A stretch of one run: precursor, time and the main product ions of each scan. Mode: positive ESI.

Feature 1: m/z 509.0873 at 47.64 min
strong (>30%): 297.242 509.086
medium (5-30%): 247.144 298.246 311.139
weak (<5%): 72.081 86.097 89.060 120.081 133.086 136.076 171.149 177.112 199.144 219.113 219.149 235.144 259.060 263.139 267.232 269.211 283.144 296.148 313.237 323.258 341.269 410.208

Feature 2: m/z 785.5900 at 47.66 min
strong (>30%): 184.073
medium (5-30%): 86.097 185.077 299.233 310.176 328.187 440.346
weak (<5%): 114.128 197.092 202.217 215.103 256.166 282.181 297.243 298.249 300.192 300.237 311.180 311.258 316.260 329.190 439.364 441.352 469.302 767.529

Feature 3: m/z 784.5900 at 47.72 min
strong (>30%): 184.073
medium (5-30%): 86.097 299.233 310.176 328.187 440.348
weak (<5%): 114.128 185.077 197.092 202.217 215.103 256.166 282.181 297.243 298.249 300.192 316.259 439.364 469.302 767.528

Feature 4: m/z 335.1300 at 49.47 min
strong (>30%): 317.211
medium (5-30%): 239.179 271.205 281.190 299.200 318.214 335.125
weak (<5%): 109.101 119.086 123.117 147.080 149.133 165.091 169.101 189.091 191.143 211.112 229.122 240.183 253.195 257.190 272.209 282.193 300.204

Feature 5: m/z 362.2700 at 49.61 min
strong (>30%): 163.075 164.079
medium (5-30%): 105.034 106.037 165.081 299.237
weak (<5%): 91.055 95.086 97.102 109.102 121.101 135.117 149.023 219.149 239.201 247.145 263.091 281.226 283.283 309.222 317.211 325.293 327.232 327.271 343.304 345.242 362.268

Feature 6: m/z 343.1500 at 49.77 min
strong (>30%): 163.075
medium (5-30%): 105.034 151.039
weak (<5%): 139.039 164.079 263.091 301.141

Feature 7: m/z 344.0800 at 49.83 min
strong (>30%): 151.039 163.075
medium (5-30%): 105.034 164.079
weak (<5%): 91.055 106.037 139.039 194.050 195.046 263.091 344.081

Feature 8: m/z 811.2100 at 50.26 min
strong (>30%): 273.076
medium (5-30%): 184.074 259.060 274.079 447.107 475.102 517.113
weak (<5%): 89.060 133.086 227.164 241.180 255.196 269.211 271.191 283.227 287.055 409.092 448.111 473.087 476.106 487.103 488.108 489.118 503.098 518.117 608.131 609.137 747.171

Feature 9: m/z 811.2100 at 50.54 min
strong (>30%): 273.076
medium (5-30%): 184.073 259.060 271.190 274.079 285.206 447.107 473.087 475.102 517.113
weak (<5%): 89.060 227.164 241.180 255.195 257.175 269.211 283.227 287.055 297.243 299.221 409.092 448.111 487.103 489.118 503.098 518.117 608.132 609.136

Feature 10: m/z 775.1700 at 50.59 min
strong (>30%): 184.073 273.076
medium (5-30%): 89.060 185.077 259.060 361.250 409.091 419.112 447.107 475.103 517.113
weak (<5%): 86.097 114.128 133.086 186.078 243.065 274.080 287.054 297.076 299.233 325.274 366.074 393.060 394.067 395.076 429.097 473.087 566.122

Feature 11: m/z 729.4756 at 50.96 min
strong (>30%): 114.128 299.233
medium (5-30%): 202.217 229.118 256.166 282.206 298.249 316.259 439.364 440.348 632.438 668.459
weak (<5%): 72.081 89.060 115.131 133.086 184.206 201.123 211.107 212.201 245.114 285.217 297.242 300.236 323.294 414.224 606.420 667.474

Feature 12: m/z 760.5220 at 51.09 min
strong (>30%): 184.073 329.247
medium (5-30%): 185.077
weak (<5%): 86.097 89.060 133.086 177.112 186.078 241.216 330.251

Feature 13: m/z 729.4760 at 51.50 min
strong (>30%): 114.128 299.233
medium (5-30%): 184.206 202.217 229.118 256.165 282.206 298.249 316.259 439.365 440.348 632.437 668.459
weak (<5%): 72.082 87.056 89.060 115.131 133.086 201.123 211.108 212.201 253.216 300.236 370.234 414.224 605.438 606.422 667.475

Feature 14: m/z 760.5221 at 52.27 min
strong (>30%): 184.073
medium (5-30%): 185.077 329.247
weak (<5%): 86.097 89.060 111.117 133.086 133.101 147.117 186.078 257.226 303.232

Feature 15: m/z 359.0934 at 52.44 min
strong (>30%): 151.039 165.055
medium (5-30%): 163.075 209.062 252.268 270.279 298.274 340.285
weak (<5%): 60.045 95.086 152.042 166.058 195.046 208.065 253.272 271.283 283.060 284.063 294.279 299.277 302.074 312.289 316.285 322.274 323.091 341.288 359.093

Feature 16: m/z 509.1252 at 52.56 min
strong (>30%): 151.039 165.055 359.093
medium (5-30%): 358.097
weak (<5%): 72.082 89.060 120.081 133.086 136.076 152.042 166.058 199.144 209.062 219.149 235.144 247.144 253.216 263.139 283.144 297.243 311.139 360.097

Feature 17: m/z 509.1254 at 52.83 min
strong (>30%): 151.039 165.055 359.093
medium (5-30%): 253.216 358.097
weak (<5%): 72.082 89.060 120.081 133.086 136.076 152.042 166.058 199.144 209.062 219.149 235.144 247.144 263.139 283.144 311.139 360.097

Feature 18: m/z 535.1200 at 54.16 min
strong (>30%): 259.060 289.070
medium (5-30%): 69.034 164.047 243.065 261.076 271.060 277.071 279.232 323.258 380.089 382.105 396.084 497.345 498.348 517.112
weak (<5%): 89.060 133.086 135.044 260.066 273.076 275.055 290.074 299.062 379.081 381.093 395.075 411.071

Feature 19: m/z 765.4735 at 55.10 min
strong (>30%): 659.446 721.483
medium (5-30%): 89.060 164.008 213.148 227.164 241.180 255.195 269.211 283.227 285.206 297.242 311.258 325.274 575.504 576.508 693.489 703.473 722.486
weak (<5%): 133.086 257.175 271.191 284.230 298.247 299.221 313.237 520.276 660.446

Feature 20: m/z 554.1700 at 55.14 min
strong (>30%): 277.071
medium (5-30%): 125.060 243.065 255.232 259.060 261.076 290.074
weak (<5%): 59.061 89.060 123.044 124.052 133.086 139.039 151.039 155.034 231.065 233.081 260.064 275.055 278.074 289.070 355.070 359.235 509.143 537.140

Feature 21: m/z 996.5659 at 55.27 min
strong (>30%): 86.097 448.317 720.502 721.486
medium (5-30%): 237.196 256.166 284.160 296.233 302.171 323.257 325.250 335.233 353.244 449.275 466.328 562.360 580.371 590.391 607.447 676.463 685.464 693.491 703.475 704.461 722.489 738.512
weak (<5%): 114.128 366.237

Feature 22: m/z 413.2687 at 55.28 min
strong (>30%): 109.102 127.039 135.117 139.039 205.086 219.102 259.133 273.149 413.267
medium (5-30%): 81.071 95.086 100.113 107.086 115.076 119.086 121.101 123.117 133.101 147.117 149.133 153.055 179.070 193.086 201.164 217.086 245.117 271.133 395.258

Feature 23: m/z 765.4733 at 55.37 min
strong (>30%): 659.446 721.483
medium (5-30%): 693.488 703.473 722.486
weak (<5%): 89.060 133.086 164.008 213.148 241.180 255.196 257.175 269.211 283.226 285.206 297.242 299.221 311.258 325.273 423.258 479.356 492.279 520.274 575.504 592.441 660.450 677.457 694.491

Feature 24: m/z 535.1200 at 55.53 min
strong (>30%): 259.060 289.071
medium (5-30%): 69.034 164.047 243.065 261.076 271.060
weak (<5%): 59.050 87.045 89.060 117.091 135.044 165.055 167.034 233.081 260.064 272.064 277.071 279.232 290.074 299.061 325.273 380.088 381.092 382.102 396.084 517.110 535.118

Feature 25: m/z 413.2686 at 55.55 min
strong (>30%): 127.039 135.117 139.039 205.086 219.102 413.267
medium (5-30%): 81.070 95.086 107.086 109.102 115.076 119.086 121.101 123.117 133.101 147.117 149.133 153.055 153.127 179.070 193.086 201.164 217.086 245.117 259.133 271.133 273.148 395.259

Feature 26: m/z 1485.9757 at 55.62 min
strong (>30%): 114.128 299.233 316.259 681.492 682.475
medium (5-30%): 184.074 202.216 212.201 243.134 256.166 282.206 298.249 384.249 428.240 439.365 440.348 601.519 620.438 645.471 646.454 664.463 683.480 725.481 726.466
weak (<5%): 184.206 225.123 619.451 654.480

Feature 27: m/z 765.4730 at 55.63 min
strong (>30%): 659.447 721.483
medium (5-30%): 693.488 703.473 722.486
weak (<5%): 89.060 164.008 213.149 227.164 241.180 255.196 269.211 283.227 297.242 311.258 325.275 423.258 492.278 520.276 575.502 592.440 660.450 677.458 694.491

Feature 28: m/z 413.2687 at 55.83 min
strong (>30%): 109.102 121.101 127.039 135.117 139.039 141.127 142.131 161.133 162.136 205.086 219.102 259.133 270.193 271.133 272.209 413.267
medium (5-30%): 81.071 95.086 100.113 107.086 115.076 123.117 149.133 179.070 193.086 217.086 269.190 273.148

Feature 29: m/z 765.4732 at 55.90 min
strong (>30%): 659.447 721.483
medium (5-30%): 693.489 703.473 722.486
weak (<5%): 89.060 133.086 164.009 185.117 213.149 229.143 255.196 269.211 283.227 297.243 311.258 325.274 326.277 332.267 423.257 479.357 492.278 520.274 576.507 592.439 660.449 677.457 694.492

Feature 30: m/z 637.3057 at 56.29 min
strong (>30%): 525.180 581.242
medium (5-30%): 293.247 393.086 582.247 637.305
weak (<5%): 57.071 59.050 87.045 89.060 117.091 133.086 147.117 199.169 227.201 294.251 309.278 337.023 339.289 469.119 526.184 601.480 602.487

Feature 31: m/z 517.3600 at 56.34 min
strong (>30%): 59.061
medium (5-30%): 151.039 305.248 393.060 394.067
weak (<5%): 87.045 89.060 125.060 133.086 239.148 243.211 259.060 261.222 305.065 306.251 365.066 379.080 395.072 489.138

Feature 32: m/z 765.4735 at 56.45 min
strong (>30%): 659.447 721.483
medium (5-30%): 164.008 229.143 325.274 693.489 703.473 722.486
weak (<5%): 89.060 114.128 133.086 185.117 202.217 213.149 241.180 255.195 269.211 297.242 299.234 307.263 311.258 326.277 332.267 520.275 575.503 576.506 660.449 677.456

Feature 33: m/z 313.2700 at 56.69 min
strong (>30%): 91.055 149.023
medium (5-30%): 313.273
weak (<5%): 57.071 71.086 81.071 83.086 85.102 92.058 95.086 109.102 150.027

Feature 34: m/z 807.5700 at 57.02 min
strong (>30%): 86.097 146.982 623.501 624.504
medium (5-30%): 184.073 331.263 408.084 533.108 534.111 601.519 602.522 747.493 748.496
weak (<5%): 89.060 133.086 242.057 273.039 323.055 325.274 379.082 380.089 395.076 409.056 465.238 467.253 531.092 625.515 807.578

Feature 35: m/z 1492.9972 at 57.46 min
strong (>30%): 184.074 299.233 439.363 440.348 653.496 654.480 804.485 805.470 870.495 888.505 983.584 1142.706
medium (5-30%): 114.128 298.249 316.259 431.157 553.432 777.476 844.485 852.487 955.585 973.595 1001.594 1124.695 1141.717 1439.943 1440.929 1456.972

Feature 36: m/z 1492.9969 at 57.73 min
strong (>30%): 298.249 299.233 439.365 440.349 653.496 654.480 804.487 805.471 870.497 888.508 983.581 1001.592
medium (5-30%): 114.128 184.074 316.259 777.477 844.473 852.483 869.512 955.587 972.614 973.597 1124.694 1142.708 1422.915 1439.942 1440.931 1456.973

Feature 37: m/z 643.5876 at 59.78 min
strong (>30%): 171.014 391.306
medium (5-30%): 153.003 155.019 389.290 392.308 407.301 643.587
weak (<5%): 59.050 87.045 89.060 117.091 133.086 137.009 172.013 177.112 194.030 307.263 309.278 311.295 345.256 365.136 373.294 408.303 414.322 601.485 602.489 625.574

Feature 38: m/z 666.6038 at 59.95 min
strong (>30%): 171.014 391.306
medium (5-30%): 153.003 155.019 297.279 309.279 407.301 643.588
weak (<5%): 59.050 87.045 89.060 103.039 117.091 133.086 137.009 159.065 172.013 194.030 283.263 298.283 310.282 311.295 323.295 359.028 373.294 389.290 392.309 644.590

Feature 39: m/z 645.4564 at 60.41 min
strong (>30%): 171.014 645.455
medium (5-30%): 153.003 155.019 172.013 173.011 391.306 392.308 393.305 408.303
weak (<5%): 59.050 89.060 117.091 133.086 137.009 154.003 155.001 156.018 157.016 194.030 298.283 299.285 309.278 345.256 389.289 390.292 407.301 409.300

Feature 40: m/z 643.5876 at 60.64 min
strong (>30%): 171.014 391.306
medium (5-30%): 153.003 155.019 389.290 407.301 643.587
weak (<5%): 89.060 133.086 137.009 172.013 194.030 297.279 298.282 299.285 311.295 373.295 392.308 408.303 625.576

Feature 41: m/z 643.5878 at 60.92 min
strong (>30%): 171.014 391.306
medium (5-30%): 153.003 155.019 389.290 407.301 643.587
weak (<5%): 89.060 137.009 172.013 173.018 297.279 298.282 299.285 373.294 392.308 408.303 625.576

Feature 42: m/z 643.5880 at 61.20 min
strong (>30%): 171.014 391.306
medium (5-30%): 153.003 155.019 389.290 407.301 643.587
weak (<5%): 89.060 137.009 172.013 194.030 297.279 298.282 373.294 392.308 408.304 602.489 625.579

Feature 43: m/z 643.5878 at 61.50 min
strong (>30%): 171.014 391.306
medium (5-30%): 153.003 155.019 407.301 643.587
weak (<5%): 172.013 389.290 392.308 625.573

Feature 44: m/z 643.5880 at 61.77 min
strong (>30%): 171.014 391.306
medium (5-30%): 153.003 155.019 389.290 407.301 643.587
weak (<5%): 137.009 172.013 373.295 392.308 408.304 625.580

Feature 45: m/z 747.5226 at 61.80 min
strong (>30%): 184.073 747.522
weak (<5%): 86.097 185.077 309.279 732.924

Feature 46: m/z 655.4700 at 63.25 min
strong (>30%): 311.294 312.298
medium (5-30%): 89.060 133.086

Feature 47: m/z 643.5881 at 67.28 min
strong (>30%): 171.014 391.306
medium (5-30%): 153.003 155.019 389.290 407.301 643.588
weak (<5%): 106.034 137.008 160.847 299.176 356.442 373.297 378.443 392.308 401.851 408.303 616.703

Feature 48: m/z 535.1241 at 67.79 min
strong (>30%): 167.034 259.060 289.071
medium (5-30%): 164.047 261.075 271.060 277.071 323.091 325.107 381.093
weak (<5%): 69.034 125.060 135.044 168.037 243.065 245.044 260.064 290.075 291.050 297.112 299.061 340.330 341.102 380.086 461.123 462.131 473.124 517.113

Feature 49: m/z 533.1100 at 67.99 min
strong (>30%): 380.089
medium (5-30%): 242.057 259.060 273.039 287.055 353.066 362.079 379.081 381.061 381.094 395.077 408.084 409.056 515.097 533.107
weak (<5%): 143.016 167.034 245.044 257.044 339.325 361.072 363.086 365.066 367.081 378.074 410.062 459.107 487.102

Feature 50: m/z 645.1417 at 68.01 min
strong (>30%): 151.039 345.077
medium (5-30%): 344.081 346.081
weak (<5%): 152.042 171.014 195.047 327.067 392.306

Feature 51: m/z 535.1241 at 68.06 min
strong (>30%): 167.034 259.060 289.071
medium (5-30%): 164.047 243.066 261.076 271.060 325.107 341.102 381.093
weak (<5%): 69.034 89.060 135.044 165.055 189.055 233.081 245.045 260.063 277.070 290.075 291.050 299.062 323.092 380.089 382.099 461.123 473.124 489.117

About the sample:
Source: Aspergillus nidulans
Instrument: Q Exactive
Preparation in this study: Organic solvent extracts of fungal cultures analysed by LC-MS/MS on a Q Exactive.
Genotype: rpdA knockdown
Extract: organic solvent extract
Strain: FGSC A4
Study: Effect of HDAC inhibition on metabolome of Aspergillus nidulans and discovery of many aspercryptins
